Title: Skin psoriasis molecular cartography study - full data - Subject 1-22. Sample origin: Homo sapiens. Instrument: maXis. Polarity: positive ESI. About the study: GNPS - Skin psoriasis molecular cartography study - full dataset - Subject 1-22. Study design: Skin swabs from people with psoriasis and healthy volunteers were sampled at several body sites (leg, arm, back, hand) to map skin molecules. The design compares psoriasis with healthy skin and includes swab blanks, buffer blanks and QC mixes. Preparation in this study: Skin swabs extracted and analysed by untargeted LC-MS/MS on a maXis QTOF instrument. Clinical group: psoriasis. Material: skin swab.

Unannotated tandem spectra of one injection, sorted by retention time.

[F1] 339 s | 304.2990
{"data": [[91.054, 10.7], [169.087, 3.1], [212.238, 6.5], [227.179, 3.4], [231.112, 2.7], [245.035, 3.0], [273.108, 5.6], [285.298, 9.4], [297.112, 4.1], [304.296, 100.0]]}

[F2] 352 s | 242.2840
{"data": [[89.099, 9.0], [223.159, 2.4], [226.086, 8.2], [242.282, 100.0]]}

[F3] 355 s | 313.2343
{"data": [[117.051, 5.7], [209.078, 6.2], [233.222, 8.6], [238.066, 8.4], [253.208, 7.8], [277.232, 12.2], [296.237, 6.8], [311.255, 6.1], [313.232, 100.0]]}

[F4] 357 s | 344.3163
{"data": [[106.088, 39.0], [183.126, 13.4], [236.205, 17.2], [241.100, 15.1], [245.152, 12.4], [261.188, 20.2], [283.257, 26.6], [284.268, 18.5], [291.239, 13.2], [344.320, 100.0]]}

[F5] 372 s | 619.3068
{"data": [[245.933, 14.0], [269.941, 18.5], [333.947, 6.7], [413.979, 12.1], [415.969, 8.9], [476.006, 6.6], [499.356, 9.7], [540.003, 8.3], [558.016, 8.9], [619.309, 100.0]]}

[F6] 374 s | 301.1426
{"data": [[193.161, 90.2], [223.168, 100.0], [237.231, 98.1], [249.217, 86.3], [259.172, 78.4], [265.247, 68.6], [271.081, 82.3], [283.208, 92.2], [284.037, 80.4], [299.120, 62.8]]}

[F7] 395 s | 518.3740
{"data": [[97.027, 6.4], [194.160, 7.3], [207.056, 9.2], [227.128, 6.7], [281.140, 6.0], [303.235, 7.0], [383.043, 7.0], [480.345, 9.1], [516.375, 9.3], [518.373, 100.0]]}

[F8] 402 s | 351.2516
{"data": [[107.070, 72.7], [253.294, 51.9], [272.242, 88.3], [293.211, 87.0], [300.067, 77.9], [311.194, 64.9], [312.185, 100.0], [331.297, 88.3], [333.108, 83.1], [349.187, 53.2]]}

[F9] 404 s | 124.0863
{"data": [[107.055, 14.5], [124.086, 100.0]]}

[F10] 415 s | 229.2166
{"data": [[85.100, 5.0], [97.067, 6.0], [101.061, 6.7], [103.075, 7.1], [125.098, 4.1], [171.114, 3.5], [171.140, 4.3], [187.173, 5.0], [209.192, 5.2], [229.214, 100.0]]}

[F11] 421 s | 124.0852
{"data": [[105.032, 3.6], [116.082, 1.8], [124.087, 100.0]]}

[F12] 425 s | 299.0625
{"data": [[153.094, 10.2], [191.002, 9.5], [257.240, 7.9], [258.249, 10.7], [263.163, 11.8], [265.016, 8.8], [267.004, 11.1], [282.050, 21.6], [284.034, 11.8], [299.064, 100.0]]}

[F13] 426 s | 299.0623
{"data": [[191.037, 10.7], [246.230, 12.0], [254.978, 9.5], [266.032, 13.1], [267.003, 19.3], [267.995, 13.1], [268.988, 18.1], [283.026, 12.8], [285.031, 10.0], [299.062, 100.0]]}

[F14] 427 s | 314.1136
{"data": [[224.026, 8.6], [225.047, 12.2], [226.050, 9.4], [265.013, 8.1], [266.998, 15.5], [268.993, 11.2], [283.029, 21.6], [299.062, 100.0], [300.058, 36.9], [301.065, 12.5]]}

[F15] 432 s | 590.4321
{"data": [[161.129, 5.9], [233.109, 3.9], [269.228, 3.6], [303.140, 3.4], [411.361, 59.6], [412.368, 14.3], [413.369, 4.0], [429.365, 4.8], [573.426, 3.7], [590.435, 100.0]]}

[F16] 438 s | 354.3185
{"data": [[113.077, 11.8], [117.075, 12.4], [122.065, 11.8], [147.087, 13.5], [165.051, 11.1], [267.259, 13.3], [313.298, 19.7], [314.300, 13.3], [331.302, 61.6], [354.321, 100.0]]}

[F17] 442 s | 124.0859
{"data": [[123.089, 10.4], [123.965, 5.9], [124.036, 38.5], [124.086, 100.0]]}

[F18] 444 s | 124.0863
{"data": [[123.089, 10.2], [124.037, 16.0], [124.087, 100.0]]}

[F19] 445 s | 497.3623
{"data": [[193.092, 6.1], [239.156, 6.3], [269.100, 7.6], [275.165, 6.5], [331.223, 9.0], [351.280, 7.2], [381.272, 15.7], [423.291, 10.5], [495.346, 19.8], [497.360, 100.0]]}

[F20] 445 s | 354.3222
{"data": [[95.018, 9.6], [167.096, 10.0], [230.141, 14.2], [253.286, 10.2], [313.288, 35.1], [331.303, 90.0], [332.306, 27.1], [333.303, 28.8], [349.311, 16.5], [354.318, 100.0]]}

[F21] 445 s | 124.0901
{"data": [[107.055, 6.7], [115.963, 5.1], [124.086, 100.0]]}

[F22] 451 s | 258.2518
{"data": [[97.103, 32.6], [103.075, 60.6], [111.079, 24.4], [122.105, 30.8], [135.116, 23.1], [139.110, 24.9], [150.132, 22.2], [159.135, 30.8], [215.197, 22.2], [258.250, 100.0]]}

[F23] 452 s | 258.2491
{"data": [[89.062, 11.8], [95.084, 11.2], [97.065, 16.7], [103.075, 27.4], [117.096, 13.2], [121.105, 6.9], [125.098, 10.6], [173.159, 8.3], [196.180, 9.3], [258.249, 100.0]]}

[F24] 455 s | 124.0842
{"data": [[123.087, 2.9], [124.033, 10.6], [124.086, 100.0], [124.273, 1.9]]}

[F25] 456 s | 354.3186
{"data": [[95.015, 6.7], [131.090, 9.6], [253.289, 7.3], [267.169, 5.8], [313.293, 15.6], [331.303, 96.6], [332.304, 28.3], [333.299, 6.5], [349.322, 7.3], [354.316, 100.0]]}

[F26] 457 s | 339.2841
{"data": [[163.147, 3.7], [176.134, 3.7], [227.135, 4.5], [236.099, 3.9], [242.229, 3.3], [303.229, 3.4], [321.275, 10.2], [321.315, 3.2], [325.201, 2.7], [339.283, 100.0]]}

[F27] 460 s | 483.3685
{"data": [[95.090, 6.3], [97.098, 6.7], [208.138, 6.9], [217.147, 7.1], [227.128, 14.2], [271.263, 8.7], [443.229, 8.9], [480.332, 7.4], [481.363, 100.0], [481.575, 6.7]]}

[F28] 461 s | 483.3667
{"data": [[97.102, 3.8], [127.075, 4.4], [189.107, 11.8], [227.122, 7.9], [249.201, 4.6], [330.282, 3.7], [351.299, 3.6], [481.310, 5.4], [481.368, 37.2], [483.373, 100.0]]}

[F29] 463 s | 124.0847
{"data": [[124.037, 12.5], [124.088, 100.0], [124.213, 1.7], [124.413, 1.3], [124.468, 1.2]]}

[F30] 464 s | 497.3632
{"data": [[117.051, 9.1], [127.117, 9.1], [313.275, 10.2], [381.278, 29.3], [382.278, 13.5], [424.290, 10.9], [439.318, 12.6], [481.350, 10.7], [495.366, 90.3], [497.357, 100.0]]}

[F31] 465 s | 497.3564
{"data": [[117.093, 11.0], [137.098, 11.7], [173.988, 10.1], [262.190, 10.2], [381.272, 27.3], [395.252, 10.5], [439.314, 17.3], [495.258, 14.1], [495.368, 100.0], [497.354, 74.8]]}

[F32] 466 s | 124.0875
{"data": [[107.058, 8.9], [124.087, 100.0]]}

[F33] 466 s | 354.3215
{"data": [[127.091, 6.6], [145.110, 4.8], [175.143, 4.9], [295.282, 7.9], [313.290, 14.9], [314.299, 7.2], [331.302, 100.0], [332.309, 24.5], [349.318, 12.0], [354.317, 90.0]]}

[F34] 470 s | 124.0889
{"data": [[123.090, 3.3], [124.021, 3.1], [124.037, 3.8], [124.087, 100.0]]}

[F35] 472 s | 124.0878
{"data": [[83.059, 3.0], [124.087, 100.0]]}

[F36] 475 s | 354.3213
{"data": [[95.015, 6.6], [131.090, 5.9], [141.112, 5.5], [313.293, 16.9], [314.298, 7.2], [315.299, 6.6], [331.302, 100.0], [332.304, 30.3], [349.320, 6.8], [354.317, 85.3]]}

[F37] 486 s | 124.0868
{"data": [[123.099, 4.4], [124.038, 10.7], [124.088, 100.0], [124.118, 1.1]]}

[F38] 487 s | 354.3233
{"data": [[79.021, 9.4], [95.018, 11.6], [113.074, 12.1], [131.091, 9.5], [313.289, 20.5], [331.304, 100.0], [332.303, 10.3], [349.316, 15.8], [350.310, 9.1], [354.318, 64.0]]}

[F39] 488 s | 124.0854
{"data": [[115.965, 2.7], [124.087, 100.0]]}

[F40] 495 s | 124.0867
{"data": [[123.091, 7.7], [124.036, 16.1], [124.086, 100.0], [124.449, 1.6]]}

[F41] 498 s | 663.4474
{"data": [[162.134, 10.8], [167.104, 17.3], [191.108, 11.7], [193.130, 11.3], [211.042, 10.1], [227.214, 9.7], [379.167, 10.0], [455.371, 13.8], [661.446, 10.1], [663.448, 100.0]]}

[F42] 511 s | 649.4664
{"data": [[101.072, 10.8], [117.091, 6.4], [215.178, 6.8], [223.134, 6.6], [348.225, 6.9], [357.128, 6.6], [393.219, 12.2], [456.388, 6.7], [647.483, 9.5], [649.465, 100.0]]}

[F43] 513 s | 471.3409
{"data": [[96.084, 15.6], [123.041, 15.3], [138.100, 13.7], [169.030, 15.0], [184.886, 12.5], [195.135, 17.5], [325.126, 22.2], [431.382, 13.4], [469.426, 22.5], [471.342, 100.0]]}

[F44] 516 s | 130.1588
{"data": [[130.057, 14.1], [130.087, 25.4], [130.158, 100.0]]}

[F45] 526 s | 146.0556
{"data": [[103.053, 22.2], [103.955, 17.7], [104.046, 53.0], [121.966, 100.0], [122.057, 4.5], [123.965, 39.8], [130.021, 23.7], [133.962, 15.6]]}

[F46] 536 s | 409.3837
{"data": [[99.086, 66.9], [121.103, 48.0], [133.105, 41.7], [135.122, 97.7], [150.133, 38.6], [160.123, 39.4], [163.149, 67.7], [190.902, 50.4], [191.180, 66.2], [299.277, 100.0]]}

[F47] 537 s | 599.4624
{"data": [[123.092, 3.5], [131.070, 3.4], [159.118, 5.9], [169.030, 5.4], [176.145, 3.7], [262.112, 3.7], [317.171, 16.5], [411.362, 100.0], [412.366, 26.8], [413.367, 4.1]]}

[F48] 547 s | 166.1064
{"data": [[124.087, 100.0], [125.068, 27.3], [125.091, 16.2], [148.085, 9.0]]}

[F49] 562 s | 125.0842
{"data": [[124.034, 2.7], [124.087, 100.0], [125.087, 22.4]]}

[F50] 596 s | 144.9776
{"data": [[103.957, 11.3], [104.043, 11.6], [121.965, 100.0], [122.966, 6.9], [131.958, 21.1]]}
